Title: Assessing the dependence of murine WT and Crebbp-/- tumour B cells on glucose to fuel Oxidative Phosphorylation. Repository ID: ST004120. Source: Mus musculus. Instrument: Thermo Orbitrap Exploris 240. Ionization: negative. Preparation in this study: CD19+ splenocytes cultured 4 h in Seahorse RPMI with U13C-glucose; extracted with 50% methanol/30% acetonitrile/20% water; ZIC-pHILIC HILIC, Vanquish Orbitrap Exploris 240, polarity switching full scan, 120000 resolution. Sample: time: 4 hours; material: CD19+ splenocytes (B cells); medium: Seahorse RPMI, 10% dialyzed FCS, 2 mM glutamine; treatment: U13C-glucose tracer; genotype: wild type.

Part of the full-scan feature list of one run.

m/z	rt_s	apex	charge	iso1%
149.108	138	1.3e6	-	-
81.046	141	5.0e6	-	-
135.093	142	4.3e6	1	9
157.123	144	2.3e6	-	-
163.062	144	1.7e6	-	-
176.010	145	1.2e6	1	8
75.009	146	1.7e7	-	-
81.046	146	6.6e6	-	-
135.093	146	5.0e6	1	9
281.249	146	6.4e5	1	19
149.108	147	1.7e6	1	11
163.062	147	1.6e6	-	-
75.009	147	2.3e7	-	-
81.046	147	6.3e6	1	5
94.981	147	1.4e6	-	-
94.981	151	1.4e6	-	-
135.093	152	4.3e6	-	-
166.054	154	9.8e6	1	6
200.119	155	1.7e6	1	12
238.108	155	8.7e5	1	14
381.203	155	6.9e5	1	22
237.124	156	6.1e6	1	13
186.104	156	2.5e6	-	-
129.019	156	7.8e5	-	-
437.267	156	6.8e5	1	21
183.082	157	1.5e8	1	1
556.326	157	1.5e7	1	27
584.357	157	1.2e7	1	31
171.066	157	1.9e6	-	-
115.076	157	1.6e6	-	-
480.310	157	1.2e6	1	29
110.025	157	1.1e6	-	-
409.236	157	1.0e6	1	21
582.341	157	8.1e5	1	34
570.341	157	7.6e5	1	45
452.278	157	6.6e5	-	-
184.086	158	4.1e7	1	4
182.076	158	1.6e7	1	17
139.093	158	6.2e6	1	7
202.079	158	4.3e6	1	11
85.030	158	1.9e6	-	-
368.175	158	1.9e6	-	-
394.170	158	1.7e6	-	-
389.154	158	1.0e6	1	16
226.109	158	8.3e5	-	-
157.051	158	7.4e5	-	-
75.009	159	6.6e6	1	3
448.364	159	3.9e6	1	20
81.046	159	3.8e6	-	-
482.254	159	1.4e6	2	47
163.062	159	1.6e6	-	-
80.965	159	9.0e5	-	-
157.123	160	1.1e6	-	-
81.046	164	2.3e6	-	-
94.981	169	1.4e6	-	-
135.093	173	1.7e6	-	-
81.046	175	2.0e6	-	-
178.051	176	1.7e6	1	10
218.103	176	6.4e5	1	10
163.062	178	1.5e6	-	-
166.018	181	1.6e6	-	-
94.981	181	1.6e6	-	-
94.981	186	1.8e6	-	-
166.018	189	7.0e6	1	4
163.062	190	1.4e6	-	-
157.123	190	8.7e5	-	-
135.093	193	1.7e6	-	-
157.123	195	8.5e5	-	-
81.046	197	2.1e6	-	-
186.104	202	8.3e5	-	-
157.123	205	8.6e5	-	-
135.093	206	1.7e6	-	-
94.981	208	2.0e6	-	-
81.046	209	2.0e6	-	-
170.997	209	7.3e5	-	-
169.098	209	7.1e5	-	-
94.981	211	2.0e6	-	-
80.965	211	8.7e5	-	-
166.054	215	7.1e6	-	-
94.981	216	2.1e6	-	-
186.104	216	8.6e5	-	-
135.093	217	1.8e6	-	-
163.062	217	1.4e6	-	-
81.046	221	2.1e6	-	-
237.091	221	1.1e6	-	-
81.046	223	2.0e6	-	-
94.981	228	2.3e6	-	-
237.091	228	1.8e6	-	-
135.093	228	1.7e6	-	-
135.093	233	1.7e6	-	-
157.123	233	8.8e5	-	-
237.091	235	4.8e6	-	-
163.062	235	1.4e6	-	-
81.046	236	2.1e6	-	-
157.123	238	9.0e5	-	-
94.981	240	2.5e6	-	-
163.062	240	1.4e6	-	-
237.091	241	7.3e6	1	9
81.046	241	2.0e6	-	-
135.093	241	1.7e6	-	-
448.179	242	8.7e5	1	16
411.057	243	1.1e6	1	9
163.062	245	1.4e6	-	-
128.035	245	7.8e5	-	-
170.997	246	8.1e5	-	-
128.035	249	1.1e6	-	-
157.123	252	8.8e5	-	-
128.035	254	1.3e6	1	7
135.093	256	1.7e6	-	-
163.062	257	1.4e6	-	-
135.093	261	1.7e6	-	-
81.046	262	2.0e6	-	-
157.123	263	9.0e5	-	-
135.093	265	1.7e6	-	-
157.123	267	8.5e5	-	-
94.981	268	2.6e6	-	-
135.093	271	1.7e6	-	-
157.123	275	8.9e5	-	-
94.981	276	2.7e6	-	-
81.046	276	2.0e6	-	-
135.093	276	1.7e6	-	-
163.062	277	1.4e6	-	-
186.104	277	8.3e5	-	-
94.981	284	2.6e6	-	-
81.046	285	2.0e6	-	-
81.046	290	2.0e6	-	-
135.093	292	1.6e6	-	-
157.123	294	7.9e5	-	-
163.062	297	1.4e6	-	-
172.958	299	7.3e5	-	-
94.981	301	2.8e6	-	-
106.041	306	6.4e5	-	-
163.062	309	1.4e6	-	-
80.965	310	8.5e5	-	-
94.981	315	2.8e6	-	-
135.093	317	1.4e6	-	-
172.958	321	9.1e5	-	-
80.965	322	8.6e5	-	-
157.123	322	6.7e5	-	-
94.981	326	2.8e6	-	-
166.054	332	7.9e6	-	-
163.062	332	1.4e6	-	-
81.046	334	1.6e6	-	-
94.981	335	3.0e6	-	-
172.958	336	1.0e6	-	-
124.122	338	7.4e5	-	-
163.062	341	1.4e6	-	-
124.122	342	2.2e6	-	-
194.906	344	1.0e6	-	-
94.981	345	2.9e6	-	-
377.142	347	7.4e5	-	-
124.122	348	3.7e6	1	6
170.997	348	1.8e6	1	4
94.981	350	2.7e6	-	-
163.062	350	1.4e6	-	-
78.919	350	7.4e5	-	-
80.917	351	8.9e5	-	-
135.093	352	1.0e6	-	-
78.919	352	8.7e5	-	-
172.958	363	1.2e6	-	-
81.046	364	1.4e6	-	-
94.981	364	2.8e6	-	-
208.935	366	1.1e6	-	-
94.981	367	2.8e6	-	-
96.970	373	3.9e6	-	-
163.062	373	1.3e6	-	-
208.935	374	5.7e6	-	-
226.996	374	1.7e6	1	8
417.180	375	6.4e5	1	20
210.932	376	2.8e6	-	-
98.967	376	1.7e6	-	-
286.912	377	2.0e6	-	-
288.909	377	8.5e5	-	-
232.925	377	7.0e5	-	-
209.934	377	6.5e5	1	20
208.935	377	6.6e6	-	-
330.919	379	2.4e6	1	25
312.908	379	2.0e6	1	25
304.016	379	6.5e5	1	8
98.967	380	2.5e6	-	-
169.098	380	1.4e6	1	9
92.928	381	1.3e6	-	-
196.065	381	1.2e6	-	-
246.057	383	6.9e6	-	-
248.054	383	2.6e6	1	8
96.970	386	8.7e6	-	-
287.052	387	1.0e6	1	11
96.970	390	9.9e6	1	1
96.970	393	1.0e7	1	1
96.970	395	1.0e7	-	-
94.981	395	1.7e6	-	-
196.065	395	1.0e6	-	-
208.935	396	3.6e6	-	-
98.967	396	3.3e6	-	-
92.928	396	1.4e6	-	-
94.925	396	9.6e5	-	-
210.932	398	2.8e6	-	-
286.912	398	1.9e6	-	-
288.909	398	8.3e5	-	-
209.934	398	7.0e5	1	15
